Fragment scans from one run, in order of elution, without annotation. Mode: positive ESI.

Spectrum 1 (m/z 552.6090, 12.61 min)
strong (>30%): 216.926 226.253 254.286 282.317 283.313 335.227 483.286 492.548 520.591 549.365 550.625
medium (5-30%): 197.077 207.098 237.152 241.013 248.890 279.178 296.329 464.521 483.344 487.365 531.325

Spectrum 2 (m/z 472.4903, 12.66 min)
strong (>30%): 116.053 172.120 472.489
medium (5-30%): 104.989 117.088 135.001 158.961 173.125 174.115 205.050 240.290 249.139 256.123 268.012 288.030 291.124 305.201 333.371 403.225 415.287 417.254 457.330

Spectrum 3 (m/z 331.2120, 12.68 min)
strong (>30%): 331.208
medium (5-30%): 110.112 111.083 120.992 178.055 183.064 184.110 193.086 195.099 217.113 219.100 227.126 235.086 240.272 256.155 262.082 273.156 274.176 275.122 283.159 289.128 329.162

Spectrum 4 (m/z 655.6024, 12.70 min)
strong (>30%): 226.949 362.921 653.402 653.579 655.600
medium (5-30%): 117.088 125.021 137.065 148.111 181.079 227.953 230.933 235.159 261.190 342.091 352.255 373.185 436.422 442.849 504.423 557.538 588.431

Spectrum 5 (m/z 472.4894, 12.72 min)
strong (>30%): 172.118 470.523 472.489
medium (5-30%): 51.987 116.051 117.060 119.093 123.085 129.063 163.043 219.141 226.949 256.254 258.223 259.094 347.223 359.268 374.201 429.242 429.280 439.279 469.518

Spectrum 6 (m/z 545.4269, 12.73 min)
strong (>30%): 179.108 180.980 218.914 226.950 270.985 315.194 343.167 357.173 374.158 376.267 405.226 447.338 481.257 482.448 487.286 488.438 489.357 525.346 529.272 543.413 543.429 543.507

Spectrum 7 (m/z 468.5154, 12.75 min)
strong (>30%): 123.046 147.082 167.145 247.251 251.172 259.286 264.097 287.088 333.121 438.029 465.277 466.489 466.534 468.513
medium (5-30%): 116.054 230.250 236.137 255.910 287.226 313.205 360.125 466.217

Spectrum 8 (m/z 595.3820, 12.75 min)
strong (>30%): 133.101 139.074 141.091 158.963 215.035 226.951 247.166 255.155 282.321 293.258 319.115 333.186 362.932 431.716 461.162 484.308 492.549 493.545 494.553 590.863 592.262 593.374

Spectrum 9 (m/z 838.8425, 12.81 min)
strong (>30%): 226.951 362.924 430.912
medium (5-30%): 211.209 253.105 294.937 331.183 331.224 381.237 431.924 458.307 498.895 499.928 522.600 523.596 564.138 566.844 574.424 768.654 803.044 836.767 837.199

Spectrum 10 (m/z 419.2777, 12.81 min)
strong (>30%): 419.275
medium (5-30%): 119.091 123.085 149.119 165.086 177.084 217.048 223.127 234.251 273.145 291.229 295.136 323.149 331.224 333.172 333.208 361.235 371.169 414.097 417.204 417.256 417.331

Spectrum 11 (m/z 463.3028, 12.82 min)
strong (>30%): 242.250 461.324 463.299
medium (5-30%): 179.099 191.064 205.153 219.105 235.108 249.107 267.116 277.173 309.156 331.967 335.235 337.202 377.198 402.271 460.426 461.207 461.275 461.366 461.799

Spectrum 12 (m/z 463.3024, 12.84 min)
strong (>30%): 461.349 463.303
medium (5-30%): 151.114 193.083 207.153 219.094 242.249 249.117 270.281 277.223 291.118 292.230 331.213 351.181 373.362 375.172 380.250 402.064 404.236 443.344 460.348 461.268

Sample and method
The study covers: Acropora, Porites
Acquired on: maXis
Study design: Coral holobionts on remote reef islands were sampled along transects across the interface with competing algae or other corals. Samples A to E run from coral, through the interaction zone, into the competitor. The study tests how self versus non-self interactions change the coral metabolome.
Setting: Flint island
Extract: 70% methanol
Transect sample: B
Method: maXis qTOF positive mode
Material: coral or algae tissue disc
Title: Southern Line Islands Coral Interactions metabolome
